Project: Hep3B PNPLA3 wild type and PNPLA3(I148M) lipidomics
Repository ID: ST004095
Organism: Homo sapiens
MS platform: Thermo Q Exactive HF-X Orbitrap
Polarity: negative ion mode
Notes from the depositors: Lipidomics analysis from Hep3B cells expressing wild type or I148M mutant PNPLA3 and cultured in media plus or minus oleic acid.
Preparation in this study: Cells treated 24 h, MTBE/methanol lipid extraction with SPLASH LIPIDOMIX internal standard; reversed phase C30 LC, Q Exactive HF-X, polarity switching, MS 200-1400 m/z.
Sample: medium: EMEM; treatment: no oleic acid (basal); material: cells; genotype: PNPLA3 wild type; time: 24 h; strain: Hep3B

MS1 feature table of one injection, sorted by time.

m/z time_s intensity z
429.1506 1242 4.8e4 -
228.9634 1243 4.1e4 -
893.7376 1244 6.2e4 1
242.1761 1244 5.9e4 -
225.8970 1244 5.2e4 -
404.9291 1245 1.1e5 -
225.0073 1245 9.4e4 -
285.9088 1245 6.4e4 -
215.0047 1245 6.0e4 -
217.0002 1245 4.2e4 -
268.9544 1245 3.7e4 -
336.9416 1245 9.0e4 -
299.0264 1245 4.7e4 -
955.7972 1246 5.5e4 1
851.7353 1247 1.5e5 1
249.0364 1248 1.4e5 -
248.9406 1248 9.4e4 -
248.8920 1249 1.3e5 -
248.9315 1249 6.5e4 -
298.9572 1249 6.1e4 -
226.9847 1249 3.7e4 -
378.9184 1250 2.9e5 -
249.0317 1250 2.0e5 -
248.9797 1250 1.0e5 -
330.9934 1250 4.5e4 -
300.9019 1250 4.4e4 -
396.8910 1250 4.0e4 -
291.0338 1250 3.6e4 -
430.0692 1251 8.6e4 -
248.9361 1251 7.0e4 -
529.4708 1251 3.6e4 -
723.6861 1252 7.6e4 -
582.8807 1252 7.5e4 -
333.9380 1252 7.2e4 -
248.9885 1252 5.6e4 -
506.9819 1252 4.6e4 -
521.9133 1253 2.2e5 1
514.8932 1253 1.1e5 -
650.6543 1253 7.1e4 -
604.8716 1253 6.1e4 -
376.9037 1253 5.0e4 -
472.9171 1253 4.4e4 -
436.8769 1253 3.9e4 -
385.9389 1253 2.3e5 1
513.4516 1253 1.2e5 -
367.9607 1253 6.2e4 -
488.8936 1253 4.3e4 -
468.8966 1254 1.0e5 -
280.8984 1254 6.3e4 -
498.9163 1254 5.3e4 -
606.9473 1255 6.1e4 -
330.0362 1255 4.8e4 -
369.9649 1255 4.8e4 -
556.8810 1255 4.7e4 -
373.0492 1255 4.4e4 -
640.9119 1255 4.2e4 -
446.9058 1256 1.6e5 -
296.8930 1256 1.2e5 -
597.5460 1256 5.3e4 -
625.5773 1256 4.2e4 -
396.9677 1257 4.3e4 -
248.8918 1258 1.2e5 -
442.8941 1258 1.0e5 -
214.4460 1258 7.9e4 -
469.9133 1258 6.0e4 -
664.6699 1258 5.3e4 -
226.9110 1258 4.3e4 -
312.8881 1258 3.8e4 -
328.9806 1258 3.6e4 -
274.9767 1259 2.2e5 -
556.5020 1259 1.5e5 -
470.9720 1259 1.2e5 -
436.9494 1259 1.1e5 -
541.4838 1259 9.4e4 -
640.5951 1259 7.1e4 -
352.9879 1259 4.8e4 -
248.9891 1259 4.6e4 -
716.6163 1259 4.0e4 -
458.8675 1259 3.6e4 -
374.9067 1260 1.3e5 -
401.9254 1260 6.5e4 -
453.9260 1260 4.7e4 -
532.9426 1260 3.7e4 -
294.9821 1260 3.7e4 -
649.6507 1260 1.2e5 -
538.9596 1260 1.0e5 -
510.8813 1260 8.6e4 -
636.6385 1260 6.3e4 -
674.9346 1260 5.7e4 -
572.9244 1260 5.1e4 -
464.9548 1260 4.7e4 -
504.8655 1260 4.3e4 -
566.9020 1260 3.9e4 -
650.8682 1260 3.8e4 -
460.9435 1260 3.6e4 -
482.3359 1260 3.5e4 -
656.8852 1261 1.6e5 -
588.8979 1261 1.6e5 -
667.6243 1261 9.2e4 -
503.9356 1261 4.7e4 -
1007.8968 1261 4.2e4 -
543.4440 1261 3.5e4 -
639.5934 1262 1.2e5 -
624.8682 1262 4.9e4 -
300.0964 1262 3.8e4 -
672.8596 1262 3.6e4 -
859.5877 1263 1.4e5 1
958.8808 1263 6.9e4 -
715.6133 1263 6.2e4 -
724.8733 1263 5.2e4 -
297.0591 1263 4.3e4 -
813.5983 1264 2.7e5 1
797.6026 1264 1.6e5 1
735.5816 1264 1.5e5 1
762.6017 1264 8.7e4 1
793.6292 1264 8.5e4 1
719.5863 1264 7.0e4 1
843.5925 1264 5.5e4 -
569.5143 1265 6.4e4 -
541.4634 1265 3.8e4 -
584.5334 1266 1.1e5 -
214.4413 1266 8.4e4 -
695.6550 1266 7.4e4 1
668.6268 1266 5.5e4 -
364.8798 1266 5.0e4 -
504.9365 1267 2.8e5 -
536.8841 1267 1.8e5 -
611.5620 1267 1.7e5 -
214.4446 1267 7.5e4 -
473.2826 1267 6.7e4 -
410.9515 1267 5.5e4 -
250.1448 1267 3.6e4 -
400.9092 1268 1.6e5 -
348.9540 1268 1.2e5 -
248.9844 1268 9.1e4 -
273.9805 1268 6.4e4 -
308.9161 1268 5.2e4 -
277.1445 1268 5.1e4 -
932.8642 1268 4.9e4 -
368.8894 1268 4.3e4 -
462.3226 1268 4.0e4 -
444.8909 1268 4.0e4 -
430.9277 1268 6.2e4 -
407.1687 1268 5.7e4 -
248.9273 1268 5.5e4 -
248.9751 1269 2.3e5 -
248.8888 1269 2.0e5 -
250.1083 1269 9.8e4 -
247.8200 1269 8.6e4 -
957.8129 1269 7.0e4 1
371.9010 1269 6.8e4 -
304.9142 1269 6.0e4 -
248.9885 1269 5.3e4 -
225.8970 1269 4.1e4 -
269.2122 1269 3.7e4 -
248.9481 1270 2.3e5 -
249.0354 1270 1.8e5 -
204.9700 1270 1.6e5 -
248.9406 1270 9.7e4 -
248.7134 1270 6.2e4 -
934.8804 1270 6.2e4 -
960.8959 1270 5.8e4 1
280.9665 1270 5.4e4 -
356.1441 1270 4.8e4 -
285.9087 1270 4.4e4 -
387.1023 1270 4.3e4 -
931.7975 1271 3.1e5 1
224.9988 1271 4.2e4 -
359.0708 1272 8.2e4 -
895.7534 1273 3.5e4 -
404.9292 1274 7.4e4 -
336.9417 1274 6.9e4 -
429.1505 1274 5.9e4 -
225.0073 1274 5.4e4 -
357.0114 1274 5.0e4 -
248.8853 1275 1.4e5 -
248.9316 1275 5.5e4 -
268.9543 1275 3.6e4 -
248.9722 1276 3.5e5 -
362.9410 1276 1.0e5 -
879.7672 1276 8.8e4 1
248.9929 1276 5.1e4 -
239.9027 1276 3.7e4 -
317.9653 1276 3.6e4 -
243.9466 1276 3.5e4 -
249.0313 1276 1.8e5 -
267.0100 1276 1.7e5 -
332.9219 1276 1.3e5 -
248.8921 1276 8.9e4 -
248.9796 1276 6.2e4 -
306.9191 1277 1.9e5 -
328.9036 1277 4.4e4 -
322.8930 1277 4.1e4 -
486.0028 1277 4.1e4 -
300.9020 1277 3.8e4 -
720.7323 1277 3.6e4 -
374.9067 1278 1.5e5 -
333.9380 1278 7.9e4 -
265.9507 1278 4.9e4 -
240.9284 1278 4.6e4 -
